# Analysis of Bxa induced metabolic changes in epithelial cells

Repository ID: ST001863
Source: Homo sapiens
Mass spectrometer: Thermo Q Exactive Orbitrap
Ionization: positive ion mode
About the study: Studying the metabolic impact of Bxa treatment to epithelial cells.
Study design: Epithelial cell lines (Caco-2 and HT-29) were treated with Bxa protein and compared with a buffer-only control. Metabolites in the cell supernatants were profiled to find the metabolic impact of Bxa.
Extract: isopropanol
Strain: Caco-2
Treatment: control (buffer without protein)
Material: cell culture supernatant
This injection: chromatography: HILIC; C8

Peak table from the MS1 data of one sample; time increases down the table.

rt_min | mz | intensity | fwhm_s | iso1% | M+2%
8.60 | 306.895 | 3.7e4 | 12 | - | -
8.60 | 277.123 | 2.5e4 | 5 | - | -
8.60 | 270.984 | 2.1e4 | 13 | - | -
8.61 | 161.970 | 1.1e5 | 9 | - | -
8.61 | 242.077 | 3.9e4 | 5 | - | -
8.61 | 116.972 | 3.7e4 | 12 | - | -
8.61 | 511.328 | 1.9e4 | 6 | 22 | -
8.62 | 140.996 | 1.1e5 | 3 | - | -
8.62 | 123.080 | 8.8e4 | 16 | 10 | -
8.62 | 526.432 | 2.6e4 | 41 | 32 | -
8.62 | 143.959 | 1.6e5 | 13 | 4 | 44
8.62 | 186.981 | 1.5e5 | 13 | 6 | 14
8.62 | 141.983 | 8.6e4 | 13 | - | -
8.62 | 171.084 | 5.2e4 | 10 | - | -
8.62 | 262.180 | 3.5e4 | 39 | - | -
8.63 | 142.991 | 4.5e4 | 12 | - | -
8.63 | 238.907 | 2.8e4 | 12 | - | -
8.63 | 369.138 | 2.0e4 | 4 | - | -
8.63 | 348.160 | 1.9e4 | 4 | - | -
8.64 | 130.159 | 1.9e4 | 39 | - | -
8.64 | 123.055 | 1.8e4 | 42 | - | -
8.64 | 132.102 | 1.9e5 | 27 | - | -
8.64 | 161.969 | 1.0e5 | 5 | 4 | 41
8.64 | 204.116 | 2.2e4 | 3 | - | -
8.65 | 104.071 | 1.4e5 | 4 | 5 | -
8.65 | 347.156 | 1.1e5 | 5 | - | -
8.65 | 144.102 | 6.6e4 | 2 | - | -
8.65 | 114.091 | 2.0e4 | 39 | - | -
8.67 | 226.105 | 3.9e4 | 4 | - | -
8.67 | 205.120 | 2.1e4 | 4 | - | -
8.67 | 144.102 | 9.1e4 | 3 | - | -
8.68 | 168.099 | 2.4e4 | 3 | - | -
8.69 | 86.096 | 9.3e4 | 23 | - | -
8.70 | 83.060 | 2.7e4 | 3 | - | -
8.71 | 140.996 | 6.7e4 | 3 | - | -
8.71 | 296.046 | 3.7e4 | 18 | - | -
8.71 | 272.944 | 2.2e4 | 2 | - | -
8.71 | 116.071 | 7.6e4 | 14 | - | -
8.71 | 140.962 | 2.7e4 | 12 | - | -
8.72 | 153.033 | 1.7e5 | 1 | - | -
8.72 | 262.165 | 3.3e4 | 3 | - | -
8.73 | 257.939 | 8.6e4 | 7 | 10 | 30
8.73 | 210.072 | 2.4e4 | 9 | - | -
8.74 | 215.051 | 4.9e4 | 10 | - | -
8.75 | 153.039 | 2.7e4 | 8 | - | -
8.75 | 269.961 | 2.0e4 | 9 | - | -
8.75 | 364.931 | 6.6e4 | 6 | 37 | 46
8.75 | 244.998 | 3.5e4 | 5 | 19 | -
8.75 | 311.971 | 3.1e4 | 6 | - | -
8.75 | 384.926 | 2.7e4 | 5 | - | -
8.75 | 142.035 | 2.5e4 | 7 | - | -
8.75 | 425.953 | 2.2e4 | 4 | 35 | -
8.75 | 383.930 | 2.0e4 | 4 | - | -
8.75 | 94.045 | 1.9e4 | 4 | - | -
8.75 | 424.956 | 1.8e4 | 4 | - | -
8.75 | 299.126 | 1.8e4 | 4 | - | -
8.75 | 296.943 | 1.8e4 | 4 | 30 | 49
8.76 | 382.929 | 4.6e4 | 4 | - | -
8.76 | 268.948 | 4.6e4 | 4 | - | -
8.76 | 423.955 | 3.7e4 | 4 | - | -
8.76 | 315.955 | 2.8e4 | 4 | - | -
8.76 | 411.924 | 2.3e4 | 4 | - | -
8.76 | 216.000 | 2.1e4 | 8 | - | -
8.76 | 226.987 | 2.0e4 | 6 | 24 | -
8.76 | 357.978 | 1.9e4 | 5 | - | -
8.76 | 250.950 | 1.7e5 | 7 | 22 | 27
8.76 | 100.024 | 1.2e5 | 6 | 11 | 13
8.76 | 146.030 | 1.1e5 | 9 | 4 | -
8.76 | 286.959 | 7.2e4 | 5 | - | -
8.76 | 314.954 | 6.0e4 | 4 | - | -
8.76 | 323.091 | 5.8e4 | 9 | 14 | 14
8.76 | 355.980 | 4.6e4 | 5 | - | -
8.76 | 309.975 | 4.1e4 | 5 | - | -
8.76 | 410.924 | 4.0e4 | 4 | - | -
8.76 | 239.016 | 3.5e4 | 9 | 27 | -
8.76 | 288.956 | 2.9e4 | 5 | 23 | -
8.76 | 316.951 | 2.6e4 | 4 | 32 | -
8.76 | 287.960 | 2.5e4 | 5 | - | -
8.76 | 218.984 | 2.4e4 | 4 | 25 | 25
8.76 | 124.041 | 2.4e4 | 6 | - | -
8.76 | 496.909 | 2.3e4 | 4 | - | -
8.76 | 332.964 | 2.3e4 | 5 | - | -
8.76 | 412.921 | 2.2e4 | 4 | - | -
8.76 | 301.037 | 2.1e4 | 7 | 28 | -
8.76 | 356.981 | 1.9e4 | 4 | - | -
8.76 | 182.963 | 1.8e4 | 5 | - | -
8.76 | 159.560 | 1.8e4 | 7 | - | -
8.77 | 82.014 | 1.4e5 | 7 | 12 | 11
8.77 | 73.532 | 1.3e5 | 7 | - | -
8.77 | 268.961 | 9.9e4 | 8 | - | -
8.77 | 169.046 | 7.8e4 | 9 | 12 | -
8.77 | 82.537 | 7.4e4 | 6 | - | -
8.77 | 291.977 | 5.8e4 | 8 | - | -
8.77 | 270.958 | 2.8e4 | 7 | - | -
8.77 | 400.939 | 2.4e4 | 4 | - | -
8.77 | 200.973 | 2.1e4 | 8 | - | -
8.77 | 152.032 | 2.1e4 | 8 | - | -
8.77 | 382.941 | 2.8e4 | 7 | - | -
8.77 | 245.995 | 1.8e4 | 6 | - | -
8.78 | 154.036 | 2.0e4 | 9 | - | -
